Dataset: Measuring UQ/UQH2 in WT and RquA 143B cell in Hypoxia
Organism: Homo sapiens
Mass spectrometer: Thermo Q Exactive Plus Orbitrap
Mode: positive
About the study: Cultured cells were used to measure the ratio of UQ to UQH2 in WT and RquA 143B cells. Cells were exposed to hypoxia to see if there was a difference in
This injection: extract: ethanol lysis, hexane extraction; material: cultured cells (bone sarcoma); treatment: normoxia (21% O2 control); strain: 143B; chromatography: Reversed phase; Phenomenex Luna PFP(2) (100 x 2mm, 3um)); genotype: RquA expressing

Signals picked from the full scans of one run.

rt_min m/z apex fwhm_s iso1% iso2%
0.02 886.523 4.5e4 6 - -
0.04 859.537 3.8e4 1 - -
0.05 832.583 5.8e4 1 - -
0.05 890.679 3.1e4 1 - -
0.05 872.560 3.3e4 4 - -
0.06 610.600 3.5e4 1 - -
0.06 826.661 6.3e4 3 - -
0.06 866.682 5.4e4 11 - -
0.06 890.662 3.3e4 2 - -
0.06 861.633 3.0e4 4 - -
0.06 878.566 4.0e4 3 - -
0.07 839.659 6.8e4 2 - -
0.07 609.519 4.2e4 3 - -
0.07 846.652 4.2e4 1 55 -
0.07 828.677 4.7e4 2 - -
0.07 829.705 3.8e4 7 - -
0.07 757.565 6.1e4 4 - -
0.07 839.673 5.6e4 2 - -
0.07 885.548 4.3e4 6 - -
0.07 860.504 3.8e4 4 - -
0.07 868.678 3.1e4 3 - -
0.08 902.560 4.2e4 2 - -
0.08 860.621 4.4e4 2 - -
0.08 826.684 7.0e4 1 - -
0.08 630.633 4.3e4 1 - -
0.08 849.654 3.7e4 2 - -
0.08 729.545 3.3e4 2 - -
0.09 851.682 4.8e4 2 - -
0.09 846.655 4.4e4 5 - -
0.09 828.674 4.0e4 1 - -
0.10 859.535 3.2e4 2 - -
0.10 802.650 1.2e5 2 - -
0.10 757.563 6.4e4 10 - -
0.10 717.569 8.0e4 1 - -
0.10 852.677 3.2e4 1 - -
0.10 852.665 3.0e4 3 - -
0.11 631.630 9.4e4 1 - -
0.11 685.435 5.9e4 1 - -
0.11 911.565 3.1e4 2 - -
0.11 886.539 3.9e4 1 - -
0.12 858.611 4.1e4 2 - -
0.12 609.525 3.7e4 2 - -
0.12 861.630 3.1e4 2 - -
0.12 802.645 1.3e5 7 - -
0.12 876.545 3.6e4 7 - -
0.12 717.555 7.6e4 1 - -
0.12 868.698 4.4e4 3 - -
0.12 911.549 3.4e4 1 - -
0.13 856.590 4.6e4 1 - -
0.13 826.662 5.8e4 3 - -
0.13 826.684 7.1e4 4 - -
0.13 803.637 5.1e4 2 - -
0.13 828.680 4.8e4 2 - -
0.13 729.528 4.1e4 6 - -
0.14 833.595 3.5e4 8 - -
0.14 604.539 3.6e4 2 - -
0.15 840.580 4.8e4 2 - -
0.15 701.403 6.2e4 1 - -
0.16 840.679 6.3e4 20 - -
0.16 664.452 1.5e5 3 24 -
0.16 647.457 1.2e5 1 - -
0.16 839.675 6.1e4 5 - -
0.16 681.493 3.5e4 1 - -
0.16 829.705 3.2e4 1 - -
0.16 928.587 3.1e4 1 - -
0.16 717.557 7.9e4 1 - -
0.16 849.676 3.6e4 4 - -
0.16 860.621 4.5e4 1 - -
0.16 865.663 4.3e4 4 - -
0.16 872.548 3.4e4 2 - -
0.16 846.513 3.1e4 2 - -
0.17 630.622 1.5e5 1 - -
0.17 631.635 6.9e4 1 - -
0.17 874.555 4.1e4 11 - -
0.17 911.562 3.8e4 5 - -
0.18 609.519 4.2e4 7 - -
0.18 852.663 3.2e4 5 - -
0.18 889.553 3.1e4 3 - -
0.18 828.681 4.4e4 3 - -
0.18 858.595 3.6e4 2 - -
0.19 849.678 3.3e4 1 - -
0.19 885.536 3.6e4 2 - -
0.19 902.570 4.0e4 6 - -
0.19 868.676 4.0e4 5 - -
0.19 846.638 3.6e4 9 - -
0.19 648.463 4.7e4 1 - -
0.20 805.569 6.0e4 2 - -
0.20 858.610 4.0e4 4 - -
0.21 630.631 5.2e4 7 - -
0.21 882.598 3.1e4 11 - -
0.21 700.507 7.8e4 3 - -
0.21 717.573 7.2e4 1 - -
0.21 839.679 7.0e4 1 - -
0.21 828.678 3.9e4 3 - -
0.21 876.540 3.6e4 4 - -
0.22 866.661 3.3e4 2 - -
0.22 892.679 3.1e4 8 - -
0.22 830.562 5.4e4 11 - -
0.22 803.646 4.2e4 2 - -
0.23 826.685 5.8e4 1 - -
0.23 866.684 4.1e4 2 - -
0.23 865.669 3.5e4 3 - -
0.23 878.557 3.0e4 4 - -
0.23 760.469 5.1e4 8 - -
0.23 757.570 5.0e4 1 - -
0.23 889.554 3.5e4 3 - -
0.23 875.554 3.0e4 1 - -
0.23 701.519 3.3e4 2 - -
0.24 872.561 4.3e4 9 - -
0.24 840.580 5.0e4 7 - -
0.24 911.556 4.1e4 8 - -
0.24 849.676 3.6e4 2 - -
0.24 859.535 3.5e4 7 - -
0.24 826.683 6.5e4 1 - -
0.24 609.525 3.8e4 4 - -
0.24 729.532 3.6e4 1 - -
0.25 874.550 4.2e4 4 - -
0.25 757.557 5.9e4 2 - -
0.25 885.544 3.8e4 4 - -
0.25 888.524 7.3e4 2 - -
0.26 717.568 7.4e4 7 - -
0.26 741.530 3.8e4 2 - -
0.26 928.599 4.5e4 11 - -
0.26 865.647 3.6e4 3 - -
0.26 846.493 3.0e4 2 - -
0.26 839.672 6.8e4 5 - -
0.26 803.641 4.6e4 2 - -
0.26 888.663 3.1e4 1 - -
0.26 866.658 3.7e4 1 - -
0.26 777.575 6.9e4 2 - -
0.27 866.683 4.0e4 3 - -
0.28 828.679 4.1e4 2 - -
0.28 868.693 3.2e4 1 - -
0.28 631.630 8.1e4 1 - -
0.28 685.438 7.9e4 1 - -
0.28 681.500 4.0e4 2 - -
0.29 912.562 3.8e4 12 - -
0.29 846.494 3.4e4 1 - -
0.29 833.596 3.0e4 3 - -
0.29 928.593 3.9e4 2 - -
0.29 729.529 3.5e4 3 - -
0.29 876.539 3.8e4 7 - -
0.29 859.517 3.1e4 2 - -
0.30 856.592 4.3e4 2 - -
0.30 848.648 5.1e4 1 - -
0.30 849.674 3.6e4 2 - -
0.30 872.559 3.6e4 3 - -
0.30 868.678 3.4e4 4 - -
0.31 685.436 1.0e5 1 - -
0.31 602.520 5.3e4 1 - -
0.31 852.686 3.1e4 1 - -
0.31 839.663 6.8e4 3 - -
0.31 757.568 4.8e4 4 - -
0.31 874.545 4.1e4 2 70 -
0.31 872.547 3.1e4 1 - -
0.32 858.606 4.0e4 3 - -
0.32 760.469 4.4e4 6 - -
0.32 791.619 1.2e5 2 - -
0.32 857.579 3.0e4 11 - -
0.33 881.590 4.1e4 16 84 -
0.33 858.613 3.7e4 1 - -
0.33 729.535 3.1e4 2 - -
0.33 885.539 3.7e4 5 - -
0.33 647.458 1.2e5 1 47 -
0.33 631.626 1.1e5 1 - -
0.33 685.434 5.6e4 1 - -
0.34 840.579 4.6e4 3 - -
0.34 604.531 6.1e4 17 - -
0.34 889.553 4.2e4 4 - -
0.35 872.556 3.7e4 1 - -
0.35 826.684 6.2e4 2 - -
0.35 630.631 5.4e4 5 - -
0.36 858.615 3.2e4 1 - -
0.36 846.641 3.3e4 2 - -
0.36 826.661 5.4e4 1 - -
0.36 738.540 3.3e4 7 - -
0.37 882.610 3.4e4 2 - -
0.38 729.542 3.2e4 4 - -
0.38 911.546 4.9e4 2 - -
0.38 861.512 3.6e4 9 - -
0.38 609.525 3.4e4 7 - -
0.38 913.577 3.3e4 11 - -
0.38 859.527 3.2e4 1 - -
0.38 765.606 3.1e4 3 - -
0.38 794.071 3.1e4 10 - -
0.38 875.543 3.0e4 2 - -
0.38 838.654 1.6e5 2 - -
0.38 826.685 6.8e4 3 - -
0.38 846.492 4.2e4 3 - -
0.38 866.660 3.5e4 5 - -
0.38 848.509 3.3e4 3 - -
0.38 858.588 3.1e4 2 - -
0.39 861.649 3.3e4 1 - -
0.39 859.522 3.6e4 1 - -
0.39 647.459 1.1e5 1 42 -
0.39 685.436 1.0e5 1 - -
0.39 889.533 6.2e4 4 43 -
0.39 860.508 5.8e4 7 - -
0.39 868.677 4.1e4 2 - -
0.39 865.648 3.4e4 2 - -
